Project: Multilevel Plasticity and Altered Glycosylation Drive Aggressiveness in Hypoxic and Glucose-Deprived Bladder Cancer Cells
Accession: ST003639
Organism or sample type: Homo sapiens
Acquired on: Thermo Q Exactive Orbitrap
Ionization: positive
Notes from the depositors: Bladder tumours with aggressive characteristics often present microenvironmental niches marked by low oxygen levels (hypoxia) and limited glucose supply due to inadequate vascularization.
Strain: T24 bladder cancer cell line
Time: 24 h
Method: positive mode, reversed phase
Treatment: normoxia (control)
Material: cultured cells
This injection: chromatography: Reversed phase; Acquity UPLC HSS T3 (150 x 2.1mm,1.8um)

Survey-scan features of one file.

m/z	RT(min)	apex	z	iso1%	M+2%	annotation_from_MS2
154.0417	1.99	2.8e7	1	8	31	C8H9ClN+
118.0653	1.99	2.1e6	-	-	-	C8H8N+
119.0732	1.99	1.1e6	-	-	-
141.0101	1.99	4.6e5	-	-	-
706.2239	1.99	4.0e5	-	-	-
137.0152	1.99	3.9e5	-	-	-
299.9717	1.99	3.3e5	-	-	-
617.9472	1.99	3.3e5	-	-	-
117.0575	1.99	3.1e5	-	-	-
167.1066	2.06	6.7e5	1	10	-
225.1095	2.08	3.4e5	-	-	-
180.1019	2.10	5.8e5	-	-	-
174.1852	2.12	1.1e6	1	12	-
155.1065	2.14	4.3e5	-	-	-
246.1697	2.17	3.6e7	1	13	1
141.9586	2.17	6.6e6	-	-	-
130.1591	2.19	4.7e6	1	8	-
99.0141	2.21	3.8e5	-	-	-
183.1015	2.27	1.0e6	1	11	-
122.0966	2.29	4.7e6	1	9	-
99.0142	2.29	4.3e5	-	-	-
219.1127	2.36	3.9e5	-	-	-
215.1252	2.36	3.4e5	-	-	-
214.0628	2.38	6.8e5	-	-	-
158.0028	2.38	5.1e5	-	-	-
109.0227	2.42	3.2e5	-	-	-
170.1175	2.53	5.6e6	1	9	-
142.1226	2.53	2.3e6	1	8	-
188.1281	2.53	1.2e6	-	-	-	C9H18NO3+
124.1123	2.53	1.1e6	-	-	-
283.0737	2.53	7.3e5	-	-	-
153.0910	2.53	7.1e5	-	-	-
107.0859	2.53	6.9e5	1	9	-
125.0963	2.53	6.8e5	-	-	-
240.1804	2.53	6.7e5	-	-	-
135.0805	2.53	6.2e5	-	-	-
210.1100	2.53	5.3e5	-	-	-
152.1070	2.53	3.8e5	-	-	-
89.5073	2.55	3.5e6	-	-	-
123.1170	2.57	8.7e5	1	11	-
114.9644	2.63	5.1e5	-	-	-
325.2216	2.63	5.1e5	-	-	-
109.0227	2.63	4.4e5	-	-	-
347.2036	2.63	3.3e5	-	-	-
164.1434	2.63	3.3e5	-	-	-
211.1328	2.70	5.1e5	1	12	-
198.0008	2.72	3.4e5	-	-	-
109.0227	2.74	4.3e5	-	-	-
172.1331	2.78	4.4e5	-	-	-
194.1150	2.80	3.9e5	-	-	-
116.1072	2.83	5.8e5	-	-	-
165.0910	2.85	2.2e6	1	10	-	C10H13O2+
143.0489	2.85	1.1e6	-	-	-
267.0537	2.85	4.9e5	-	-	-
131.5412	2.85	4.3e5	-	-	-
122.5361	2.85	3.4e5	-	-	-
308.0802	2.85	3.2e5	-	-	-
251.1851	2.89	5.3e5	-	-	-
137.0596	2.89	4.1e5	-	-	-
81.5212	2.91	2.8e6	-	-	-
218.2113	2.95	6.2e5	-	-	-
110.5221	3.00	5.8e5	-	-	-
341.2431	3.00	3.7e5	-	-	-
109.0227	3.06	4.4e5	-	-	-
75.0811	3.14	3.1e5	-	-	-
284.0577	3.16	5.2e5	-	-	-
81.5212	3.21	3.1e6	-	-	-
216.1957	3.21	1.2e6	1	12	-	C12H26NO2+
89.5075	3.25	3.5e6	-	-	-
99.0142	3.25	4.5e5	-	-	-
247.9430	3.27	1.1e6	-	-	-
331.2045	3.27	3.5e5	-	-	-
109.0227	3.31	5.0e5	-	-	-
198.1488	3.33	5.6e5	-	-	-
111.9687	3.35	1.6e6	-	-	-
89.5073	3.38	3.9e6	-	-	-
110.5221	3.38	6.4e5	-	-	-
169.9772	3.40	8.4e5	-	-	-
82.0144	3.40	5.1e5	-	-	-
219.9482	3.40	4.6e5	-	-	-
143.0395	3.42	1.1e7	1	4	-
141.9586	3.42	6.3e6	-	-	-
231.9708	3.42	5.0e5	-	-	-
236.1127	3.42	3.6e5	-	-	-
113.9640	3.44	1.9e7	-	-	-
98.5125	3.52	6.3e6	-	-	-
81.5212	3.54	3.1e6	-	-	-
130.1227	3.59	5.3e5	-	-	-
110.5220	3.61	7.4e5	-	-	-
171.1491	3.61	6.5e5	1	10	-	C9H19N2O+
163.0752	3.61	5.5e5	-	-	-
203.9759	3.73	3.5e5	-	-	-
84.9603	3.76	7.7e5	-	-	-
97.5149	3.76	4.3e5	-	-	-
286.8916	3.76	3.3e5	-	-	-
230.8898	3.76	3.2e5	-	-	-
287.8885	3.82	5.6e5	-	-	-
114.9673	3.82	4.9e5	1	12	-
97.9693	3.82	3.2e5	-	-	-
212.1644	3.84	6.8e5	-	-	-
